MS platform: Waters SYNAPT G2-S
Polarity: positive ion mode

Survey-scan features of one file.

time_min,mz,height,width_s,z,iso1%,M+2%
2.29,266.139,6.6e3,4,-,-,-
2.29,351.137,5.6e3,4,1,23,-
2.29,327.203,5.4e3,3,-,-,-
2.29,274.107,3.0e3,4,-,-,-
2.29,221.075,2.8e3,4,-,-,-
2.29,265.154,2.2e3,4,-,-,-
2.29,180.139,1.6e3,7,-,-,-
2.29,330.228,1.5e3,5,-,-,-
2.29,174.092,1.5e3,8,-,-,-
2.29,316.121,1.5e3,5,-,-,-
2.29,283.165,1.1e3,14,-,-,-
2.29,306.132,9.9e2,10,-,-,-
2.29,227.164,8.1e2,8,-,-,-
2.29,373.126,7.1e2,9,-,-,-
2.29,383.130,6.4e2,5,-,-,-
2.29,258.134,6.2e2,5,-,-,-
2.31,187.087,4.3e3,4,-,-,-
2.31,503.121,3.9e3,5,-,-,-
2.31,126.066,2.9e3,3,-,-,-
2.31,357.152,2.5e3,5,-,-,-
2.31,103.055,1.8e3,6,-,-,-
2.31,159.092,1.7e3,4,-,-,-
2.31,181.123,1.3e3,5,-,-,-
2.31,173.117,1.2e3,6,-,-,-
2.31,277.119,1.1e3,5,-,-,-
2.31,239.126,1.1e3,4,-,-,-
2.32,139.074,3.9e3,3,-,-,-
2.32,457.109,2.3e3,3,-,-,-
2.32,328.209,2.2e3,5,-,-,-
2.32,167.071,1.5e3,5,-,-,-
2.32,305.101,8.8e2,5,-,-,-
2.32,242.139,8.7e2,6,-,-,-
2.32,195.065,6.6e2,6,-,-,-
2.32,114.066,6.3e2,7,-,-,-
2.32,337.175,6.2e2,10,-,-,-
2.32,208.098,5.8e2,9,-,-,-
2.32,235.096,3.9e2,4,-,-,-
2.34,433.112,8.8e3,3,1,25,-
2.34,326.196,4.8e3,5,-,-,-
2.34,123.044,4.3e3,4,-,-,-
2.34,293.149,2.5e3,9,-,-,-
2.34,450.138,2.3e3,4,-,-,-
2.34,188.107,1.8e3,4,-,-,-
2.34,190.086,1.3e3,4,-,-,-
2.34,369.151,1.1e3,9,-,-,-
2.34,285.131,9.4e2,8,-,-,-
2.34,275.137,8.0e2,7,-,-,-
2.36,376.150,7.2e3,3,-,-,-
2.36,299.127,2.6e3,4,-,-,-
2.36,146.060,2.1e3,5,-,-,-
2.36,162.092,2.0e3,4,-,-,-
2.36,121.065,1.1e3,5,-,-,-
2.36,166.087,1.1e3,6,-,-,-
2.36,219.101,6.9e2,8,-,-,-
2.36,263.164,5.6e2,16,-,-,-
2.36,192.066,5.4e2,7,-,-,-
2.36,358.220,4.8e2,6,-,-,-
2.37,231.079,2.0e3,4,-,-,-
2.37,136.076,1.7e3,8,-,-,-
2.37,253.119,1.1e3,12,-,-,-
2.37,267.121,1.1e3,10,-,-,-
2.37,267.133,9.6e2,8,-,-,-
2.37,292.119,5.8e2,7,-,-,-
2.37,221.079,4.7e2,5,-,-,-
2.37,237.111,4.4e2,18,-,-,-
2.37,285.076,3.9e2,13,-,-,-
2.39,242.175,2.0e3,5,-,-,-
2.39,327.122,1.3e3,3,-,-,-
2.39,275.100,1.3e3,5,-,-,-
2.39,328.175,1.2e3,11,1,25,-
2.39,144.082,9.1e2,4,-,-,-
2.39,309.131,5.1e2,10,-,-,-
2.39,270.113,4.3e2,6,-,-,-
2.39,283.150,4.2e2,8,-,-,-
2.41,186.113,7.6e3,5,-,-,-
2.41,180.138,6.8e3,3,-,-,-
2.41,248.126,6.2e3,3,-,-,-
2.41,109.102,5.6e3,7,-,-,-
2.41,151.112,3.4e3,5,-,-,-
2.41,425.178,3.2e3,6,-,-,-
2.41,208.133,2.8e3,8,-,-,-
2.41,170.082,2.6e3,5,-,-,-
2.41,123.117,2.5e3,5,-,-,-
2.41,207.065,2.3e3,5,-,-,-
2.41,158.081,1.9e3,3,-,-,-
2.41,427.193,1.7e3,8,1,27,-
2.41,233.154,1.6e3,5,-,-,-
2.41,359.164,9.7e2,7,-,-,-
2.41,288.086,9.6e2,4,-,-,-
2.41,223.132,9.6e2,10,-,-,-
2.41,195.139,8.7e2,5,-,-,-
2.41,309.180,8.3e2,7,-,-,-
2.41,221.154,6.3e2,30,-,-,-
2.41,147.044,6.0e2,7,-,-,-
2.41,250.110,5.8e2,8,-,-,-
2.41,411.163,5.5e2,6,-,-,-
2.41,343.138,5.5e2,10,-,-,-
2.43,175.148,5.0e3,5,-,-,-
2.43,228.123,1.6e3,4,-,-,-
2.43,177.128,1.3e3,5,-,-,-
